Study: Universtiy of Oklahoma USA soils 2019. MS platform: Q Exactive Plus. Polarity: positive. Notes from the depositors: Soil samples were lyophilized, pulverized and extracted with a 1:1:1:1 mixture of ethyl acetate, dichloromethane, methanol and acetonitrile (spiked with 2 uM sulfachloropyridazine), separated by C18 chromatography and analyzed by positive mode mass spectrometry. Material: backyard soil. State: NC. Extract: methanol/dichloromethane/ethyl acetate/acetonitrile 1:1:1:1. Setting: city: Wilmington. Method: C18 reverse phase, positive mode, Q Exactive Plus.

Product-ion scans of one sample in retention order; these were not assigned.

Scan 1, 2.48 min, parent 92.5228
[60.958] 100, [81.015] 11, [90.020] 7, [56.965] 3,
[59.962] 2, [62.889] 2

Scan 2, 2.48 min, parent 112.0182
[89.002] 100, [98.008] 67, [77.013] 61, [56.965] 39,
[68.008] 32, [86.019] 23, [61.040] 16, [70.942] 12,
[84.081] 7, [84.045] 4, [88.005] 4, [88.953] 4,
[56.050] 3, [94.029] 3

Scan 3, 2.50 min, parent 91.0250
[56.966] 100, [79.018] 11, [88.024] 9, [70.013] 4,
[77.013] 1, [68.012] 1

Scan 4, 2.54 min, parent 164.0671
[100.025] 100, [141.025] 71, [140.982] 37, [118.035] 21,
[117.966] 20, [82.015] 17, [139.982] 16, [84.960] 12,
[116.967] 11, [164.070] 9, [81.946] 5, [130.010] 5,
[146.020] 5, [139.029] 4

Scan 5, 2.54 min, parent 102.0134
[56.966] 100, [79.018] 54, [88.024] 26, [70.013] 14,
[61.008] 1, [97.029] 1

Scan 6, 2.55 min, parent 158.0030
[125.003] 100, [97.008] 65, [106.992] 56, [78.998] 21,
[148.018] 6, [130.008] 4, [56.966] 4, [120.024] 3,
[158.003] 2, [84.960] 2, [60.987] 2, [116.986] 2,
[98.976] 2, [134.997] 2

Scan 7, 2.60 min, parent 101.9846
[56.966] 100, [79.018] 49, [88.024] 22, [70.013] 14,
[97.029] 1, [61.008] 1

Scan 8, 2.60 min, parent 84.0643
[56.050] 100, [60.958] 12, [72.029] 6

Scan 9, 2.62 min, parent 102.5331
[56.966] 100, [79.018] 43, [88.024] 22, [70.013] 11

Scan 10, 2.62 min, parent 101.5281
[56.965] 100, [79.018] 56, [70.013] 18, [88.024] 17,
[61.008] 1

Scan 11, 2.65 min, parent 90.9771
[56.965] 100, [79.018] 18, [88.024] 8, [70.013] 4,
[73.045] 2, [66.983] 1

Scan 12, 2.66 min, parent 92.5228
[60.958] 100, [81.015] 15, [90.020] 10, [72.010] 3

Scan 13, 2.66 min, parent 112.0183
[89.002] 100, [98.008] 73, [77.013] 60, [56.965] 34,
[86.019] 24, [70.942] 15, [68.008] 15, [61.040] 12,
[88.953] 10, [88.005] 9, [84.081] 5, [68.050] 4,
[67.055] 3, [97.010] 3

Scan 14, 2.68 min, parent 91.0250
[56.966] 100, [88.024] 12, [79.018] 10, [70.013] 3,
[80.959] 2, [55.051] 1

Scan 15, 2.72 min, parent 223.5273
[176.980] 100, [199.996] 62, [189.003] 20, [194.991] 14,
[203.985] 13, [156.011] 9, [185.974] 9, [108.045] 8,
[181.986] 7, [74.931] 6, [179.998] 6, [158.970] 6,
[174.985] 4, [92.050] 3

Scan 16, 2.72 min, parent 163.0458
[139.982] 100, [140.030] 66, [116.966] 64, [80.946] 32,
[163.046] 30, [84.960] 18, [98.956] 9, [138.034] 5,
[122.020] 4, [105.034] 4, [56.966] 4, [102.971] 3,
[135.007] 3, [76.928] 1

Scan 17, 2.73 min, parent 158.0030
[125.003] 100, [97.008] 64, [106.992] 59, [78.998] 22,
[148.018] 6, [130.008] 5, [56.965] 4, [120.024] 3,
[158.003] 3, [60.987] 2, [112.076] 2, [84.960] 2,
[113.060] 1, [112.112] 1

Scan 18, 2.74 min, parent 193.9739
[135.044] 100, [58.066] 25, [107.049] 18, [59.074] 2,
[170.973] 1, [141.970] 1, [152.947] 1, [170.958] 1

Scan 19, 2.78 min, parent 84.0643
[56.050] 100, [60.958] 11, [72.029] 4, [67.055] 3,
[69.058] 3

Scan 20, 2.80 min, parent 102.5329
[56.966] 100, [79.018] 47, [88.024] 26, [70.013] 12

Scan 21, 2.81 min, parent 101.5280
[56.965] 100, [79.018] 54, [70.013] 19, [88.024] 16,
[61.008] 1

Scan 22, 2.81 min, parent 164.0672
[100.025] 100, [141.025] 74, [140.982] 31, [82.014] 20,
[118.035] 18, [117.966] 15, [81.946] 14, [116.966] 11,
[123.040] 11, [139.982] 10, [84.960] 10, [130.021] 5,
[146.019] 5, [164.070] 4

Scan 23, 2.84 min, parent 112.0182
[89.002] 100, [77.013] 69, [98.008] 66, [56.966] 41,
[68.008] 27, [86.018] 24, [70.942] 17, [61.040] 16,
[98.018] 11, [88.004] 6, [92.016] 3, [97.010] 3,
[95.050] 3, [98.120] 3

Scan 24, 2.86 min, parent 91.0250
[56.965] 100, [67.511] 14, [79.018] 10, [76.516] 9,
[88.024] 4, [58.505] 4, [71.450] 3, [61.667] 2,
[50.733] 2, [52.575] 2, [83.433] 2, [61.238] 2

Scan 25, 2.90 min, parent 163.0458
[139.982] 100, [140.030] 78, [116.966] 58, [163.046] 36,
[80.946] 36, [84.960] 17, [98.956] 11, [122.020] 5,
[138.034] 5, [56.965] 4, [105.034] 3, [102.971] 3,
[76.929] 2, [116.997] 1

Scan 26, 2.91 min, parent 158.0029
[125.003] 100, [97.008] 67, [106.992] 61, [78.998] 24,
[130.008] 6, [148.018] 5, [56.965] 4, [120.023] 4,
[158.003] 2, [84.960] 2, [112.076] 2, [60.987] 2,
[113.060] 2, [74.024] 1

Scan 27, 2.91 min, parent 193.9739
[135.044] 100, [58.066] 27, [107.049] 18, [59.074] 1,
[152.947] 1, [170.958] 1

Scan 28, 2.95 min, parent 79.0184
[56.965] 100, [79.022] 16, [67.510] 15, [76.516] 15,
[63.998] 13, [71.002] 11, [58.505] 3, [62.466] 2,
[76.952] 2

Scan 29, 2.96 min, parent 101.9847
[56.965] 100, [79.018] 57, [88.024] 25, [70.013] 14,
[97.029] 1

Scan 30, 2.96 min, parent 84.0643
[56.050] 100, [60.958] 4, [72.028] 3, [67.055] 3
